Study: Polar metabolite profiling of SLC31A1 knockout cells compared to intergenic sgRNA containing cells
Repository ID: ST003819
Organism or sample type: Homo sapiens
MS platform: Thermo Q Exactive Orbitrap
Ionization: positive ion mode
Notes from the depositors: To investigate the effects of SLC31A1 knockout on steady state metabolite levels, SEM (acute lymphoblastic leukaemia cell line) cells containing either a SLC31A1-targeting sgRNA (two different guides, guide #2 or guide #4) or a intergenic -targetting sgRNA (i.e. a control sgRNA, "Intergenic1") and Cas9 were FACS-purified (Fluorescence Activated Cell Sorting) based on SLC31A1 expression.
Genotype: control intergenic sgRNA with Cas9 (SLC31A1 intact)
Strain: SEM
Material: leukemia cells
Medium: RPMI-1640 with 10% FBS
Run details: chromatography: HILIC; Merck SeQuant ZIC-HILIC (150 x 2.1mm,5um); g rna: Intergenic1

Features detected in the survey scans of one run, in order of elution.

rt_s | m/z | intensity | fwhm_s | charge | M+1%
82 | 128.082 | 2.2e5 | 5 | - | -
82 | 164.082 | 2.2e5 | 5 | - | -
82 | 165.077 | 2.1e5 | 5 | - | -
82 | 191.093 | 2.1e5 | 5 | - | -
82 | 84.056 | 2.1e5 | 5 | - | -
84 | 104.071 | 2.1e6 | 19 | - | -
90 | 84.507 | 1.1e6 | 21 | - | -
90 | 840.570 | 6.1e5 | 21 | 1 | 40
90 | 85.076 | 5.6e5 | 9 | - | -
90 | 930.606 | 3.2e5 | 9 | 1 | 54
90 | 385.273 | 2.2e5 | 12 | - | -
91 | 836.543 | 1.5e6 | 9 | 1 | 49
91 | 902.392 | 1.4e6 | 8 | 1 | 51
91 | 838.557 | 1.3e6 | 12 | 1 | 50
91 | 887.562 | 8.0e5 | 12 | 1 | 55
91 | 885.366 | 7.1e5 | 8 | 1 | 55
91 | 902.573 | 6.1e5 | 9 | 1 | 56
91 | 814.559 | 6.0e5 | 10 | - | -
91 | 788.540 | 5.7e5 | 23 | 1 | 45
91 | 882.602 | 5.6e5 | 21 | 1 | 59
91 | 812.543 | 5.5e5 | 8 | - | -
91 | 605.549 | 4.9e5 | 26 | - | -
91 | 629.549 | 3.9e5 | 13 | - | -
91 | 577.518 | 3.7e5 | 7 | - | -
91 | 884.542 | 3.6e5 | 6 | 1 | 73
91 | 603.534 | 2.8e5 | 15 | - | -
91 | 558.433 | 2.2e5 | 8 | - | -
91 | 668.401 | 2.1e5 | 6 | - | -
92 | 627.533 | 1.4e6 | 12 | 1 | 49
92 | 676.300 | 9.9e5 | 9 | - | -
92 | 538.519 | 8.2e5 | 9 | - | -
92 | 880.585 | 6.6e5 | 12 | - | -
92 | 748.524 | 6.4e5 | 18 | 1 | 73
92 | 762.528 | 3.9e5 | 9 | - | -
92 | 869.371 | 3.3e5 | 6 | - | -
92 | 86.951 | 3.2e5 | 6 | - | -
92 | 89.952 | 3.1e5 | 13 | - | -
92 | 84.396 | 2.7e5 | 7 | - | -
92 | 544.419 | 2.6e5 | 9 | - | -
92 | 530.403 | 2.5e5 | 8 | - | -
92 | 684.554 | 2.5e5 | 8 | - | -
92 | 87.839 | 2.3e5 | 14 | - | -
94 | 654.331 | 2.2e6 | 9 | 1 | 35
94 | 674.285 | 1.7e6 | 9 | 1 | 27
94 | 820.619 | 1.6e6 | 17 | - | -
94 | 663.453 | 9.1e5 | 12 | 1 | 60
94 | 680.478 | 6.9e5 | 14 | 1 | 47
94 | 672.270 | 5.2e5 | 12 | 1 | 35
94 | 691.312 | 5.1e5 | 7 | - | -
94 | 740.520 | 4.4e5 | 21 | 1 | 51
94 | 760.511 | 4.2e5 | 7 | - | -
94 | 646.256 | 3.5e5 | 10 | - | -
94 | 625.518 | 3.1e5 | 12 | - | -
94 | 81.617 | 2.7e5 | 10 | - | -
94 | 92.844 | 2.1e5 | 13 | - | -
95 | 766.535 | 2.2e6 | 20 | - | -
95 | 766.571 | 1.5e6 | 20 | 1 | 58
95 | 854.567 | 1.3e6 | 12 | 1 | 57
95 | 769.591 | 1.2e6 | 17 | - | -
95 | 776.553 | 1.2e6 | 23 | 1 | 48
95 | 371.315 | 8.2e5 | 9 | 1 | 33
95 | 798.597 | 7.9e5 | 17 | 1 | 59
95 | 795.569 | 7.8e5 | 16 | - | -
95 | 190.050 | 7.6e5 | 12 | - | -
95 | 89.842 | 7.0e5 | 15 | - | -
95 | 658.290 | 6.9e5 | 9 | 1 | 36
95 | 637.304 | 6.9e5 | 9 | 1 | 42
95 | 801.617 | 5.8e5 | 23 | - | -
95 | 764.520 | 4.7e5 | 16 | 1 | 50
95 | 648.627 | 4.2e5 | 29 | - | -
95 | 764.556 | 4.1e5 | 16 | - | -
95 | 822.597 | 4.0e5 | 14 | - | -
95 | 90.177 | 3.7e5 | 13 | - | -
95 | 692.294 | 3.7e5 | 12 | - | -
95 | 92.508 | 3.6e5 | 8 | - | -
95 | 852.551 | 3.2e5 | 9 | - | -
95 | 411.362 | 2.9e5 | 12 | - | -
95 | 815.560 | 2.9e5 | 10 | - | -
95 | 803.631 | 2.8e5 | 5 | - | -
95 | 728.556 | 2.4e5 | 6 | - | -
96 | 797.622 | 2.0e6 | 22 | - | -
96 | 87.399 | 1.9e6 | 21 | - | -
96 | 753.559 | 1.7e6 | 24 | - | -
96 | 856.582 | 1.5e6 | 14 | 1 | 55
96 | 724.525 | 1.5e6 | 24 | - | -
96 | 84.620 | 1.5e6 | 21 | - | -
96 | 81.394 | 1.1e6 | 18 | - | -
96 | 87.511 | 9.5e5 | 20 | - | -
96 | 818.604 | 8.5e5 | 18 | 1 | 55
96 | 700.570 | 8.5e5 | 23 | - | -
96 | 90.066 | 8.3e5 | 15 | - | -
96 | 858.595 | 7.7e5 | 15 | 1 | 60
96 | 87.734 | 7.6e5 | 23 | - | -
96 | 84.284 | 6.9e5 | 14 | - | -
96 | 81.505 | 4.9e5 | 10 | - | -
96 | 754.534 | 4.9e5 | 16 | 1 | 63
96 | 369.351 | 4.6e5 | 16 | - | -
96 | 823.637 | 4.1e5 | 20 | - | -
96 | 89.953 | 3.7e5 | 10 | - | -
96 | 89.618 | 3.5e5 | 9 | - | -
96 | 539.523 | 3.0e5 | 13 | - | -
96 | 638.570 | 2.8e5 | 9 | - | -
96 | 429.372 | 2.6e5 | 8 | - | -
96 | 226.180 | 2.2e5 | 9 | - | -
96 | 521.512 | 2.1e5 | 10 | - | -
97 | 756.551 | 1.7e6 | 17 | 1 | 43
97 | 750.539 | 1.6e6 | 20 | - | -
97 | 792.587 | 1.6e6 | 17 | 1 | 69
97 | 312.326 | 1.3e6 | 13 | 1 | 17
97 | 77.038 | 1.2e6 | 7 | - | -
97 | 830.568 | 9.6e5 | 15 | 1 | 59
97 | 716.556 | 9.4e5 | 18 | 1 | 45
97 | 692.556 | 8.7e5 | 16 | 1 | 45
97 | 338.341 | 8.2e5 | 9 | - | -
97 | 860.613 | 7.9e5 | 15 | 1 | 73
97 | 84.507 | 7.3e5 | 8 | - | -
97 | 690.540 | 7.0e5 | 16 | - | -
97 | 716.522 | 4.3e5 | 18 | 1 | 53
97 | 722.509 | 4.1e5 | 16 | - | -
97 | 92.732 | 4.0e5 | 15 | - | -
97 | 87.175 | 3.9e5 | 9 | - | -
97 | 820.582 | 3.8e5 | 18 | - | -
97 | 84.396 | 3.5e5 | 8 | - | -
97 | 705.291 | 2.4e5 | 8 | - | -
97 | 179.126 | 2.3e5 | 12 | - | -
97 | 71.085 | 2.3e5 | 6 | - | -
98 | 744.588 | 2.0e6 | 20 | - | -
98 | 772.618 | 1.6e6 | 24 | 1 | 58
98 | 399.250 | 1.3e6 | 14 | - | -
98 | 704.522 | 1.3e6 | 20 | 1 | 54
98 | 796.581 | 1.2e6 | 20 | 1 | 45
98 | 770.602 | 1.1e6 | 16 | - | -
98 | 720.551 | 8.6e5 | 21 | 1 | 55
98 | 804.551 | 7.3e5 | 14 | 1 | 64
98 | 780.587 | 6.3e5 | 21 | 1 | 58
98 | 313.321 | 5.4e5 | 15 | - | -
98 | 702.563 | 5.1e5 | 17 | - | -
98 | 881.587 | 3.4e5 | 14 | - | -
98 | 512.415 | 2.9e5 | 8 | - | -
98 | 606.554 | 2.7e5 | 12 | - | -
98 | 85.394 | 2.3e5 | 14 | - | -
99 | 718.536 | 1.5e6 | 18 | - | -
99 | 800.613 | 1.4e6 | 20 | - | -
99 | 794.565 | 1.4e6 | 21 | - | -
99 | 767.538 | 1.1e6 | 20 | - | -
99 | 798.632 | 1.1e6 | 21 | 1 | 60
99 | 305.247 | 9.3e5 | 21 | - | -
99 | 840.642 | 8.9e5 | 13 | 1 | 45
99 | 725.529 | 8.6e5 | 15 | - | -
99 | 650.438 | 6.5e5 | 15 | - | -
99 | 676.452 | 5.2e5 | 21 | - | -
99 | 755.574 | 4.9e5 | 14 | - | -
99 | 554.287 | 4.8e5 | 16 | - | -
99 | 277.179 | 4.7e5 | 13 | - | -
99 | 824.649 | 4.4e5 | 20 | - | -
99 | 972.731 | 3.9e5 | 25 | - | -
99 | 826.628 | 3.8e5 | 21 | - | -
99 | 262.143 | 3.5e5 | 8 | - | -
99 | 92.508 | 3.5e5 | 6 | - | -
99 | 482.405 | 3.5e5 | 5 | - | -
99 | 82.951 | 3.3e5 | 10 | - | -
99 | 336.326 | 3.1e5 | 23 | - | -
99 | 692.521 | 3.0e5 | 14 | - | -
99 | 78.503 | 2.8e5 | 16 | - | -
99 | 78.285 | 2.8e5 | 17 | - | -
99 | 89.840 | 2.4e5 | 15 | - | -
101 | 87.623 | 1.6e6 | 22 | - | -
101 | 736.574 | 1.1e6 | 20 | - | -
101 | 751.543 | 9.9e5 | 20 | - | -
101 | 821.622 | 9.2e5 | 17 | - | -
101 | 125.000 | 8.7e5 | 24 | - | -
101 | 78.174 | 7.0e5 | 13 | - | -
101 | 721.590 | 6.1e5 | 24 | - | -
101 | 87.398 | 5.3e5 | 20 | - | -
101 | 742.536 | 5.1e5 | 23 | - | -
101 | 81.505 | 4.3e5 | 13 | - | -
101 | 664.527 | 3.8e5 | 21 | - | -
101 | 87.175 | 3.5e5 | 7 | - | -
101 | 211.180 | 3.2e5 | 36 | - | -
101 | 90.290 | 2.7e5 | 14 | - | -
101 | 729.589 | 2.4e5 | 9 | - | -
101 | 87.286 | 2.1e5 | 12 | - | -
102 | 774.634 | 2.0e6 | 21 | 1 | 49
102 | 149.109 | 1.8e6 | 24 | - | -
102 | 862.624 | 1.2e6 | 24 | 1 | 57
102 | 778.571 | 1.2e6 | 22 | 1 | 43
102 | 731.541 | 1.1e6 | 18 | - | -
102 | 822.633 | 9.3e5 | 21 | - | -
102 | 802.628 | 6.9e5 | 22 | - | -
102 | 678.469 | 6.1e5 | 13 | - | -
102 | 771.606 | 6.0e5 | 21 | - | -
102 | 502.040 | 6.0e5 | 13 | - | -
102 | 287.236 | 5.8e5 | 26 | - | -
102 | 221.117 | 5.4e5 | 17 | - | -
102 | 520.508 | 5.4e5 | 8 | - | -
102 | 388.211 | 4.5e5 | 8 | - | -
102 | 81.392 | 3.4e5 | 17 | - | -
102 | 87.733 | 3.2e5 | 15 | - | -
102 | 87.509 | 3.1e5 | 12 | - | -
102 | 84.731 | 2.9e5 | 21 | - | -
